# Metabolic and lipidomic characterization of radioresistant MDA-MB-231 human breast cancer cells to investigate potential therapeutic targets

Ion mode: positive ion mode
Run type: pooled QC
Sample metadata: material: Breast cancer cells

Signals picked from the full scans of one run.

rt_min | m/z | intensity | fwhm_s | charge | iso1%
1.44 | 594.9 | 4.6e4 | 8 | - | -
1.44 | 802.5 | 7.1e4 | 1 | - | -
1.44 | 784.6 | 4.3e4 | 5 | - | -
1.45 | 720.6 | 3.8e4 | 1 | - | -
1.45 | 819.0 | 6.7e4 | 11 | - | -
1.45 | 818.7 | 6.3e4 | 2 | - | -
1.45 | 788.4 | 7.2e4 | 2 | 1 | 52
1.45 | 506.6 | 1.4e5 | 19 | - | -
1.45 | 800.1 | 4.0e4 | 8 | - | -
1.45 | 786.9 | 1.4e5 | 22 | - | -
1.45 | 784.9 | 4.1e4 | 2 | - | -
1.46 | 760.5 | 1.2e5 | 3 | - | -
1.46 | 734.5 | 4.7e4 | 4 | - | -
1.46 | 578.7 | 4.5e4 | 11 | - | -
1.46 | 759.9 | 4.0e4 | 1 | - | -
1.46 | 786.1 | 4.9e4 | 1 | - | -
1.47 | 800.7 | 6.9e4 | 1 | - | -
1.47 | 608.9 | 3.8e4 | 9 | - | -
1.47 | 815.7 | 3.9e4 | 3 | - | -
1.47 | 1011.6 | 1.2e5 | 3 | 1 | 76
1.48 | 1011.4 | 1.3e5 | 5 | - | -
1.48 | 732.6 | 6.0e4 | 2 | - | -
1.48 | 818.7 | 4.6e4 | 1 | - | -
1.48 | 761.7 | 5.8e4 | 1 | 1 | 34
1.48 | 1009.2 | 4.3e4 | 10 | - | -
1.48 | 578.6 | 3.8e4 | 12 | - | -
1.49 | 787.2 | 1.4e5 | 10 | - | -
1.49 | 610.4 | 4.0e4 | 9 | - | -
1.49 | 760.3 | 8.2e4 | 2 | - | -
1.50 | 506.7 | 1.5e5 | 3 | - | -
1.50 | 761.7 | 7.1e4 | 3 | - | -
1.50 | 1013.2 | 5.9e4 | 17 | - | -
1.50 | 801.1 | 7.3e4 | 14 | - | -
1.50 | 787.3 | 1.3e5 | 5 | 1 | 53
1.50 | 594.7 | 5.0e4 | 4 | - | -
1.50 | 760.6 | 1.1e5 | 4 | - | -
1.50 | 1010.8 | 8.4e4 | 3 | - | -
1.50 | 563.1 | 4.8e4 | 8 | - | -
1.50 | 610.9 | 3.9e4 | 8 | - | -
1.51 | 761.2 | 5.8e4 | 5 | - | -
1.51 | 760.0 | 5.2e4 | 1 | - | -
1.51 | 818.5 | 5.0e4 | 5 | - | -
1.51 | 507.6 | 6.6e4 | 4 | - | -
1.51 | 732.5 | 6.0e4 | 4 | - | -
1.51 | 720.4 | 4.4e4 | 4 | - | -
1.51 | 784.7 | 4.0e4 | 8 | - | -
1.52 | 787.4 | 1.1e5 | 1 | - | -
1.52 | 803.3 | 1.1e5 | 4 | 1 | 58
1.52 | 819.6 | 3.9e4 | 4 | - | -
1.52 | 800.6 | 7.0e4 | 5 | - | -
1.52 | 595.0 | 4.5e4 | 7 | - | -
1.53 | 610.9 | 4.1e4 | 2 | - | -
1.53 | 1011.4 | 1.3e5 | 6 | - | -
1.53 | 1010.3 | 4.5e4 | 4 | - | -
1.53 | 720.6 | 3.9e4 | 1 | - | -
1.54 | 758.6 | 4.8e4 | 7 | 1 | 77
1.54 | 733.5 | 3.9e4 | 7 | - | -
1.54 | 785.6 | 4.2e4 | 6 | - | -
1.55 | 802.9 | 1.0e5 | 14 | - | -
1.55 | 760.5 | 1.2e5 | 9 | 1 | 53
1.55 | 720.4 | 5.6e4 | 7 | - | -
1.55 | 803.8 | 5.3e4 | 3 | - | -
1.56 | 786.3 | 8.7e4 | 1 | - | -
1.56 | 1012.4 | 1.1e5 | 10 | - | -
1.56 | 819.0 | 6.2e4 | 7 | - | -
1.56 | 786.6 | 1.2e5 | 3 | - | -
1.56 | 1009.3 | 4.4e4 | 8 | - | -
1.56 | 801.0 | 6.5e4 | 2 | - | -
1.56 | 819.1 | 6.4e4 | 5 | - | -
1.56 | 784.5 | 4.3e4 | 3 | - | -
1.56 | 758.5 | 4.2e4 | 8 | - | -
1.57 | 610.8 | 4.1e4 | 9 | - | -
1.57 | 762.5 | 4.0e4 | 6 | 1 | 50
1.58 | 732.5 | 5.8e4 | 5 | - | -
1.58 | 1013.7 | 4.7e4 | 3 | - | -
1.59 | 1010.4 | 6.4e4 | 7 | - | -
1.59 | 761.5 | 6.4e4 | 5 | - | -
1.59 | 804.3 | 5.3e4 | 5 | - | -
1.59 | 578.5 | 4.0e4 | 2 | - | -
1.59 | 1011.4 | 1.2e5 | 5 | 1 | 71
1.59 | 595.4 | 3.9e4 | 7 | - | -
1.59 | 786.7 | 1.4e5 | 5 | - | -
1.59 | 578.7 | 3.9e4 | 9 | - | -
1.60 | 507.6 | 6.2e4 | 7 | - | -
1.60 | 563.2 | 4.6e4 | 9 | - | -
1.61 | 758.5 | 4.6e4 | 8 | - | -
1.61 | 820.1 | 4.3e4 | 9 | - | -
1.61 | 800.7 | 6.8e4 | 3 | - | -
1.61 | 595.0 | 4.2e4 | 7 | - | -
1.62 | 802.8 | 9.4e4 | 13 | - | -
1.62 | 507.6 | 5.5e4 | 1 | - | -
1.63 | 732.5 | 6.8e4 | 5 | - | -
1.63 | 720.5 | 4.9e4 | 5 | 1 | 60
1.63 | 786.7 | 1.3e5 | 8 | - | -
1.63 | 804.0 | 5.7e4 | 6 | - | -
1.64 | 507.6 | 6.0e4 | 6 | - | -
1.64 | 563.3 | 4.4e4 | 3 | - | -
1.64 | 804.6 | 4.2e4 | 7 | - | -
1.64 | 819.0 | 6.6e4 | 2 | - | -
1.64 | 720.4 | 4.5e4 | 5 | - | -
1.64 | 800.9 | 8.1e4 | 11 | - | -
1.64 | 1009.3 | 4.5e4 | 8 | 1 | 89
1.65 | 761.5 | 6.1e4 | 6 | - | -
1.65 | 759.8 | 4.8e4 | 2 | - | -
1.65 | 787.7 | 9.3e4 | 15 | - | -
1.65 | 734.5 | 4.2e4 | 3 | - | -
1.66 | 758.7 | 4.9e4 | 11 | - | -
1.66 | 1011.3 | 1.3e5 | 9 | - | -
1.66 | 1010.5 | 5.0e4 | 1 | - | -
1.66 | 760.6 | 1.1e5 | 6 | - | -
1.67 | 732.5 | 6.6e4 | 2 | - | -
1.67 | 803.6 | 6.5e4 | 3 | - | -
1.67 | 1009.4 | 4.3e4 | 7 | - | -
1.67 | 594.6 | 4.4e4 | 7 | - | -
1.68 | 761.6 | 5.7e4 | 3 | - | -
1.68 | 804.0 | 5.5e4 | 1 | - | -
1.68 | 784.7 | 4.3e4 | 7 | - | -
1.68 | 759.9 | 4.0e4 | 1 | - | -
1.68 | 563.1 | 4.6e4 | 4 | 1 | 46
1.68 | 1010.6 | 6.3e4 | 2 | - | -
1.68 | 732.5 | 6.2e4 | 5 | - | -
1.68 | 800.8 | 9.1e4 | 18 | - | -
1.69 | 803.2 | 9.9e4 | 6 | 1 | 57
1.69 | 761.3 | 6.1e4 | 11 | - | -
1.69 | 1013.6 | 4.5e4 | 3 | - | -
1.69 | 507.7 | 5.5e4 | 3 | - | -
1.69 | 819.5 | 5.3e4 | 6 | - | -
1.69 | 818.2 | 4.5e4 | 8 | - | -
1.70 | 611.1 | 4.3e4 | 5 | - | -
1.70 | 801.2 | 7.3e4 | 6 | - | -
1.71 | 788.4 | 7.9e4 | 8 | - | -
1.71 | 818.7 | 6.0e4 | 5 | - | -
1.71 | 786.5 | 1.2e5 | 12 | - | -
1.71 | 819.2 | 6.7e4 | 12 | 1 | 51
1.71 | 759.9 | 4.1e4 | 2 | - | -
1.71 | 1009.4 | 3.9e4 | 7 | - | -
1.71 | 720.4 | 5.3e4 | 8 | - | -
1.71 | 578.6 | 4.1e4 | 1 | - | -
1.71 | 758.3 | 3.9e4 | 3 | - | -
1.72 | 610.8 | 4.0e4 | 15 | - | -
1.72 | 787.0 | 1.4e5 | 15 | - | -
1.72 | 1012.0 | 9.0e4 | 3 | - | -
1.72 | 563.1 | 5.1e4 | 10 | 1 | 55
1.72 | 802.8 | 9.9e4 | 11 | - | -
1.72 | 761.6 | 6.3e4 | 2 | - | -
1.73 | 785.6 | 4.3e4 | 4 | - | -
1.73 | 784.7 | 4.2e4 | 9 | - | -
1.74 | 506.7 | 1.3e5 | 1 | - | -
1.74 | 760.5 | 1.1e5 | 5 | - | -
1.74 | 819.9 | 4.8e4 | 14 | - | -
1.74 | 787.2 | 1.2e5 | 7 | - | -
1.75 | 759.7 | 5.1e4 | 4 | - | -
1.75 | 594.9 | 4.4e4 | 10 | - | -
1.76 | 804.8 | 4.0e4 | 17 | - | -
1.76 | 758.6 | 4.7e4 | 11 | 1 | 77
1.76 | 818.4 | 4.5e4 | 7 | - | -
1.76 | 801.2 | 6.7e4 | 2 | - | -
1.76 | 734.6 | 4.0e4 | 5 | 1 | 48
1.76 | 803.0 | 9.9e4 | 10 | - | -
1.76 | 802.8 | 9.7e4 | 2 | - | -
1.76 | 803.3 | 8.4e4 | 2 | - | -
1.76 | 785.9 | 5.2e4 | 3 | - | -
1.76 | 594.8 | 4.2e4 | 11 | - | -
1.77 | 788.5 | 6.3e4 | 4 | - | -
1.77 | 506.6 | 1.5e5 | 15 | - | -
1.77 | 1010.6 | 6.4e4 | 4 | - | -
1.77 | 1011.3 | 1.2e5 | 8 | 1 | 75
1.78 | 1010.3 | 4.8e4 | 2 | - | -
1.78 | 761.7 | 5.9e4 | 2 | - | -
1.78 | 732.6 | 6.1e4 | 3 | - | -
1.78 | 608.9 | 4.1e4 | 10 | - | -
1.78 | 818.7 | 6.5e4 | 5 | - | -
1.78 | 804.0 | 6.3e4 | 13 | - | -
1.78 | 507.6 | 5.8e4 | 5 | - | -
1.79 | 760.7 | 9.8e4 | 1 | 1 | 66
1.79 | 801.9 | 6.1e4 | 5 | - | -
1.80 | 1011.9 | 1.1e5 | 6 | 1 | 42
1.80 | 1009.3 | 3.9e4 | 13 | - | -
1.80 | 594.7 | 5.0e4 | 3 | - | -
1.80 | 1011.3 | 1.2e5 | 9 | - | -
1.80 | 1010.7 | 8.0e4 | 3 | - | -
1.80 | 785.9 | 5.2e4 | 5 | - | -
1.81 | 720.4 | 4.6e4 | 6 | - | -
1.81 | 820.1 | 4.2e4 | 4 | 1 | 64
1.81 | 592.9 | 4.0e4 | 10 | - | -
1.81 | 786.7 | 1.3e5 | 10 | - | -
1.81 | 787.2 | 1.3e5 | 6 | - | -
1.81 | 788.6 | 7.2e4 | 8 | 1 | 44
1.81 | 818.8 | 5.4e4 | 0 | - | -
1.82 | 758.6 | 4.9e4 | 9 | - | -
1.82 | 785.0 | 3.9e4 | 15 | - | -
1.82 | 760.6 | 1.1e5 | 2 | 1 | 58
1.82 | 732.5 | 6.5e4 | 4 | 1 | 51
1.82 | 1013.7 | 4.6e4 | 4 | - | -
1.83 | 610.9 | 4.2e4 | 9 | - | -
1.83 | 746.5 | 4.4e4 | 11 | 1 | 51
1.84 | 578.5 | 4.4e4 | 11 | 1 | 61
1.84 | 1010.4 | 5.7e4 | 6 | - | -
1.84 | 578.8 | 4.1e4 | 9 | - | -
1.84 | 1012.2 | 1.1e5 | 12 | - | -
